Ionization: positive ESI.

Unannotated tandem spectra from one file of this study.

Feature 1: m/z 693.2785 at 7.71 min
                       MZ    Relative intensity [%]
===================================================
                 693.2818                       100

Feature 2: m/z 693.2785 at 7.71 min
                       MZ    Relative intensity [%]
===================================================
                 172.0394                        24
                 204.0660                       100
                 258.0998                        11
                 271.1084                        11
                 272.1156                        13
                 287.1030                        14
                 300.1114                        29
                 309.1238                        19
                 318.1221                        69
                 335.1256                        11
                 336.1331                        38
                 341.1501                        50
                 658.2640                        22
                 693.2789                        19

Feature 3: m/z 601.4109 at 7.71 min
                       MZ    Relative intensity [%]
===================================================
                 601.4109                       100

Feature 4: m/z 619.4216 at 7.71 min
                       MZ    Relative intensity [%]
===================================================
                 619.4222                       100

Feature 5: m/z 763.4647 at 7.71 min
                       MZ    Relative intensity [%]
===================================================
                 763.4648                       100

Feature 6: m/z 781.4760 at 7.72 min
                       MZ    Relative intensity [%]
===================================================
                 781.4754                       100

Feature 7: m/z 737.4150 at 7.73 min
                       MZ    Relative intensity [%]
===================================================
                 737.4151                       100

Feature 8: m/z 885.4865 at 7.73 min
                       MZ    Relative intensity [%]
===================================================
                 179.1450                         9
                 305.2522                        45
                 421.3533                        11
                 439.3638                        49
                 457.3755                       100
                 475.3853                        27
                 637.4406                         8
                 643.4312                         7
                 669.4101                         7
                 687.4205                        20
                 705.4331                        39
                 723.4445                        52
                 831.4667                         5
                 867.4921                         6

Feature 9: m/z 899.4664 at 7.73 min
                       MZ    Relative intensity [%]
===================================================
                 899.4645                       100

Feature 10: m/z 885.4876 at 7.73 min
                       MZ    Relative intensity [%]
===================================================
                  54.0094                         7
                 499.3073                         4
                 705.4239                         9
                 707.4371                         4
                 723.4346                       100
                 724.4396                        36
                 725.4432                        10
                 885.4887                        16

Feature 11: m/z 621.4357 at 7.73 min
                       MZ    Relative intensity [%]
===================================================
                 275.2020                       100
                 293.2119                        52
                 585.4183                        15
                 603.4276                        16

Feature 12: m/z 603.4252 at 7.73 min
                       MZ    Relative intensity [%]
===================================================
                 275.2018                       100
                 293.2126                        51
                 603.4283                        68

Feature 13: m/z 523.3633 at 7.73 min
                       MZ    Relative intensity [%]
===================================================
                 523.3497                       100

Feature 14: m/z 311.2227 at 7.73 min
                       MZ    Relative intensity [%]
===================================================
                 311.2249                       100

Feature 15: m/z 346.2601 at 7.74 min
                       MZ    Relative intensity [%]
===================================================
                 346.2592                       100

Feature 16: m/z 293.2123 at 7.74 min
                       MZ    Relative intensity [%]
===================================================
                 293.2128                       100

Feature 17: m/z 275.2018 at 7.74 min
                       MZ    Relative intensity [%]
===================================================
                 275.2032                       100

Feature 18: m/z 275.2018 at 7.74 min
                       MZ    Relative intensity [%]
===================================================
                  55.0545                         6
                  77.0383                         7
                  79.0544                        10
                  91.0544                        21
                 105.0699                        21
                 115.0541                         6
                 117.0700                         9
                 119.0857                        18
                 131.0861                        10
                 133.1015                        18
                 145.1023                         7
                 147.1166                        10
                 257.1912                         6
                 275.2045                       100

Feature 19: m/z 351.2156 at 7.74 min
                       MZ    Relative intensity [%]
===================================================
                 351.2176                       100

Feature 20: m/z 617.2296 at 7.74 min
                       MZ    Relative intensity [%]
===================================================
                 617.2288                       100

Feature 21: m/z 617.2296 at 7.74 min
                       MZ    Relative intensity [%]
===================================================
                  85.0277                        71
                 129.0540                        53
                 407.3321                        74
                 453.3365                       100
                 581.3875                        68
                 599.3928                        58

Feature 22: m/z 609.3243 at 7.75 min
                       MZ    Relative intensity [%]
===================================================
                 609.3250                       100

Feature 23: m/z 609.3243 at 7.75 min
                       MZ    Relative intensity [%]
===================================================
                  73.0287                       100

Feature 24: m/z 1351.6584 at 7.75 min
                       MZ    Relative intensity [%]
===================================================
                1351.6567                       100

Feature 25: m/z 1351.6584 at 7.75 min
                       MZ    Relative intensity [%]
===================================================
                 273.0970                        35
                 279.1081                        47
                 293.1226                        43
                 309.1205                        51
                 441.1614                        45
                 587.2209                        44
                 603.2210                        29
                 617.2230                        26
                 749.2719                        67
                 881.3099                        96
                1219.6106                        31
                1351.6664                       100

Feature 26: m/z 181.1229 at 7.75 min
                       MZ    Relative intensity [%]
===================================================
                 177.1275                        11
                 181.1231                       100

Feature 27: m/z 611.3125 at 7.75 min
                       MZ    Relative intensity [%]
===================================================
                 611.3068                       100

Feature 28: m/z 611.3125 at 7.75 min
                       MZ    Relative intensity [%]
===================================================
                 277.1799                         4
                 289.0551                         7
                 567.3171                         6
                 593.2924                        11
                 611.3079                       100

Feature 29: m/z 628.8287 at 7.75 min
                       MZ    Relative intensity [%]
===================================================
                 628.8295                       100

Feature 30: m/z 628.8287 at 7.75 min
                       MZ    Relative intensity [%]
===================================================
                 628.8271                       100

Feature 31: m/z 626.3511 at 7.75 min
                       MZ    Relative intensity [%]
===================================================
                 626.3497                       100

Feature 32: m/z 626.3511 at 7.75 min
                       MZ    Relative intensity [%]
===================================================
                  73.0279                        52
                 626.3503                       100

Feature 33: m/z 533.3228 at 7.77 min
                       MZ    Relative intensity [%]
===================================================
                  54.0094                       100
                  68.0123                        15
                 181.1231                        20
                 227.1762                         4
                 275.2018                        12
                 293.2126                        12
                 311.2230                         4
                 346.2599                        11
                 351.2157                        19
                 352.2187                         4
                 533.3231                        17

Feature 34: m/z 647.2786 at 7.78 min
                       MZ    Relative intensity [%]
===================================================
                  54.0097                        99
                  68.0125                        14
                 181.1242                        16
                 275.2037                        19
                 293.2145                        21
                 311.2252                         8
                 346.2631                        25
                 351.2187                        29
                 609.3304                         8
                 626.3566                        16
                 626.8591                         9
                 628.8344                         8
                 631.3439                        13
                 647.2803                       100

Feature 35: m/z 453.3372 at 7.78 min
                       MZ    Relative intensity [%]
===================================================
                 453.3363                       100

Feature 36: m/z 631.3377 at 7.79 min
                       MZ    Relative intensity [%]
===================================================
                 631.3369                       100

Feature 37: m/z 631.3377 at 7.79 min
                       MZ    Relative intensity [%]
===================================================
                  73.0292                       100

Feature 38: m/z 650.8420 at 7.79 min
                       MZ    Relative intensity [%]
===================================================
                 650.8408                       100

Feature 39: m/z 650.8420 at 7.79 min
                       MZ    Relative intensity [%]
===================================================
                 650.8439                       100

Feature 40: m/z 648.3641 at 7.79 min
                       MZ    Relative intensity [%]
===================================================
                 648.3632                       100

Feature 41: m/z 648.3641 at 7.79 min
                       MZ    Relative intensity [%]
===================================================
                  73.0285                        23
                 506.1861                        21
                 630.2650                        21
                 648.3657                       100

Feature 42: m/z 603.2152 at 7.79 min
                       MZ    Relative intensity [%]
===================================================
                 603.2153                       100

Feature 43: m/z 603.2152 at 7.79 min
                       MZ    Relative intensity [%]
===================================================
                 147.0646                         4
                 187.1478                         6
                 189.1628                         6
                 201.1635                         6
                 407.3321                        40
                 425.3396                         6
                 435.3257                        16
                 453.3373                       100
                 471.3476                         7

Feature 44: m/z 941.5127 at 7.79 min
                       MZ    Relative intensity [%]
===================================================
                 941.5118                       100

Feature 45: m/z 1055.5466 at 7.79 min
                       MZ    Relative intensity [%]
===================================================
                1055.5444                       100

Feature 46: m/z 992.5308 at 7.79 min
                       MZ    Relative intensity [%]
===================================================
                 992.5309                       100

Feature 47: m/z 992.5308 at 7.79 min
                       MZ    Relative intensity [%]
===================================================
                 147.0650                        23
                 279.1086                        40
                 309.1194                        31
                 407.3321                        33
                 425.3426                        36
                 435.3271                        26
                 441.1605                        28
                 453.3378                       100
                 471.3474                        49
                 581.3834                        21
                 603.3909                        18
                 617.4064                        27
                 749.4506                        36
                 911.5023                        22

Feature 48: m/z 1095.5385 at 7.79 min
                       MZ    Relative intensity [%]
===================================================
                 493.1570                         5
                 625.3760                         1
                1095.5461                       100

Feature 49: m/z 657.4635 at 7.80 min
                       MZ    Relative intensity [%]
===================================================
                  54.0095                        99
                 155.1079                        14
                 173.1189                        19
                 275.2037                        40
                 293.2144                        54
                 311.2251                        25
                 346.2628                       100
                 347.2660                        19
                 351.2188                        82
                 352.2216                        17
                 647.2783                        43
                 648.2822                        13
                 648.3665                        22
                 657.4644                        48

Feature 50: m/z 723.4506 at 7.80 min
                       MZ    Relative intensity [%]
===================================================
                 720.4492                         5
                 721.4378                        18
                 723.4536                       100

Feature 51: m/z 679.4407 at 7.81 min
                       MZ    Relative intensity [%]
===================================================
                 351.2194                       100

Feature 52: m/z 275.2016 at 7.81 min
                       MZ    Relative intensity [%]
===================================================
                  91.0553                        28
                 105.0707                        22
                 119.0857                        22
                 133.1019                        18
                 147.1169                        15
                 275.2031                       100

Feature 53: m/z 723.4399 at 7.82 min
                       MZ    Relative intensity [%]
===================================================
                 723.4358                       100

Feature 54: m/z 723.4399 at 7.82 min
                       MZ    Relative intensity [%]
===================================================
                 179.1452                        15
                 305.2522                        55
                 421.3527                        11
                 439.3642                        47
                 457.3750                       100
                 475.3855                        29
                 723.4319                        10

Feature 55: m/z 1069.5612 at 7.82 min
                       MZ    Relative intensity [%]
===================================================
                 111.0434                        31
                 273.0980                       100
                 453.1644                        66
                 615.2214                        44
                1069.5588                        40

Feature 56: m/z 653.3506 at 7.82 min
                       MZ    Relative intensity [%]
===================================================
                 653.3494                       100

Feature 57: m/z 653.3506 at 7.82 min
                       MZ    Relative intensity [%]
===================================================
                  73.0284                       100

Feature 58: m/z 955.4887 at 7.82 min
                       MZ    Relative intensity [%]
===================================================
                 423.3642                        47
                 689.4278                        45
                 937.4812                        18
                 955.4858                       100

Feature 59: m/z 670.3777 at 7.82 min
                       MZ    Relative intensity [%]
===================================================
                 670.3765                       100

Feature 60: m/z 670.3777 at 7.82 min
                       MZ    Relative intensity [%]
===================================================
                  73.0284                        29
                 133.0856                        13
                 661.8618                        13
                 670.3792                       100

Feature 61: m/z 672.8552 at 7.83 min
                       MZ    Relative intensity [%]
===================================================
                 672.8542                       100

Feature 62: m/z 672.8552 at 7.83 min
                       MZ    Relative intensity [%]
===================================================
                 672.8576                       100
                 673.3541                        17

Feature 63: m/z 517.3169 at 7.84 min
                       MZ    Relative intensity [%]
===================================================
                 517.3174                       100

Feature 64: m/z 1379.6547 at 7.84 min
                       MZ    Relative intensity [%]
===================================================
                1379.6555                       100

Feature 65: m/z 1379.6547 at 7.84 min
                       MZ    Relative intensity [%]
===================================================
                 247.2071                        19
                 307.1038                        26
                 423.3251                        28
                 441.3351                       100
                 453.1599                        20
                 469.1552                        35
                 615.2170                        24
                 747.4337                        41
                 777.2716                        20
                 893.4921                        21
                 939.3250                        41
                1379.6554                        86

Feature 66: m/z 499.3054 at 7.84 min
                       MZ    Relative intensity [%]
===================================================
                 499.3069                       100

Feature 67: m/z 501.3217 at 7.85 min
                       MZ    Relative intensity [%]
===================================================
                 501.3228                       100

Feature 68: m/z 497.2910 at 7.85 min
                       MZ    Relative intensity [%]
===================================================
                 497.2913                       100

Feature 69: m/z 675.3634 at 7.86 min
                       MZ    Relative intensity [%]
===================================================
                 675.3644                       100

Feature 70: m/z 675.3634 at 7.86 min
                       MZ    Relative intensity [%]
===================================================
                  73.0283                       100

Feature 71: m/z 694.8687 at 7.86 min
                       MZ    Relative intensity [%]
===================================================
                 694.8679                       100

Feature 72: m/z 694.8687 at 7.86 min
                       MZ    Relative intensity [%]
===================================================
                 694.8652                       100

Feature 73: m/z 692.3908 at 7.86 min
                       MZ    Relative intensity [%]
===================================================
                 692.3904                       100

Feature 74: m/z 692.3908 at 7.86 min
                       MZ    Relative intensity [%]
===================================================
                  73.0289                        23
                 133.0863                        13
                 692.3936                       100

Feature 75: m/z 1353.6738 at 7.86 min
                       MZ    Relative intensity [%]
===================================================
                1351.6604                        26
                1353.6744                       100

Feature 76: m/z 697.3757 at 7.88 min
                       MZ    Relative intensity [%]
===================================================
                  54.0096                       100
                  68.0124                        14
                 530.2817                        11
                 532.7593                         6
                 574.3090                         7
                 675.3628                        12
                 675.8647                         7
                 677.3658                         7
                 684.3748                         6
                 692.3896                        21
                 692.8906                        14
                 694.8676                        11
                 695.3702                         9
                 697.3750                        17

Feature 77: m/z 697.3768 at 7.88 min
                       MZ    Relative intensity [%]
===================================================
                 697.3544                       100

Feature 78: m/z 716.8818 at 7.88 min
                       MZ    Relative intensity [%]
===================================================
                 716.8802                       100

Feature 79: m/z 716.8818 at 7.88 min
                       MZ    Relative intensity [%]
===================================================
                 716.8845                       100

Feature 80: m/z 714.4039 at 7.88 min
                       MZ    Relative intensity [%]
===================================================
                 714.4026                       100

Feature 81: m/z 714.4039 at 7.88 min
                       MZ    Relative intensity [%]
===================================================
                  73.0284                        15
                 714.4034                       100

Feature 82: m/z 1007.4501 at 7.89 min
                       MZ    Relative intensity [%]
===================================================
                 715.4081                         3
                 759.3957                         4
                 877.4678                         1
                 919.4730                         5
                 963.4644                        16
                1007.4552                       100

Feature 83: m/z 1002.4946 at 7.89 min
                       MZ    Relative intensity [%]
===================================================
                 998.5040                         3
                1002.4969                       100

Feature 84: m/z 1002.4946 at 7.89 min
                       MZ    Relative intensity [%]
===================================================
                 205.1597                         7
                 407.3331                        18
                 409.3475                         6
                 425.3434                         4
                 435.3281                         8
                 453.3392                        68
                 471.3496                        12
                 489.3604                         8
                 701.3934                        18
                 719.4041                        11
                 737.4170                        39
                 967.4612                        10
                 985.4730                       100
                1002.4996                        57

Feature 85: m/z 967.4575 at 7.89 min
                       MZ    Relative intensity [%]
===================================================
                 967.4603                       100

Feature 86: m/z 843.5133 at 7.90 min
                       MZ    Relative intensity [%]
===================================================
                 843.5127                       100

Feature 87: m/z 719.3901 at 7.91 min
                       MZ    Relative intensity [%]
===================================================
                 719.3808                       100

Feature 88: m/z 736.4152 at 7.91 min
                       MZ    Relative intensity [%]
===================================================
                 735.3987                       100
                 736.4047                        54

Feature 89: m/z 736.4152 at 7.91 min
                       MZ    Relative intensity [%]
===================================================
                  73.0288                        14
                 367.1938                        20
                 461.2727                        12
                 479.2822                        45
                 497.2942                        68
                 539.3052                        30
                 736.4191                       100

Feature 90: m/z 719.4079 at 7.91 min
                       MZ    Relative intensity [%]
===================================================
                  54.0094                        87
                 351.2146                        19
                 499.3048                        17
                 501.3212                       100
                 502.3238                        32
                 541.3722                        19
                 687.4305                        22
                 689.4454                        17
                 703.4261                        45
                 704.4299                        20
                 705.4417                        63
                 706.4468                        30
                 707.4568                        41
                 719.4079                        19

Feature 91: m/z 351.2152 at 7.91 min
                       MZ    Relative intensity [%]
===================================================
                 351.2147                       100
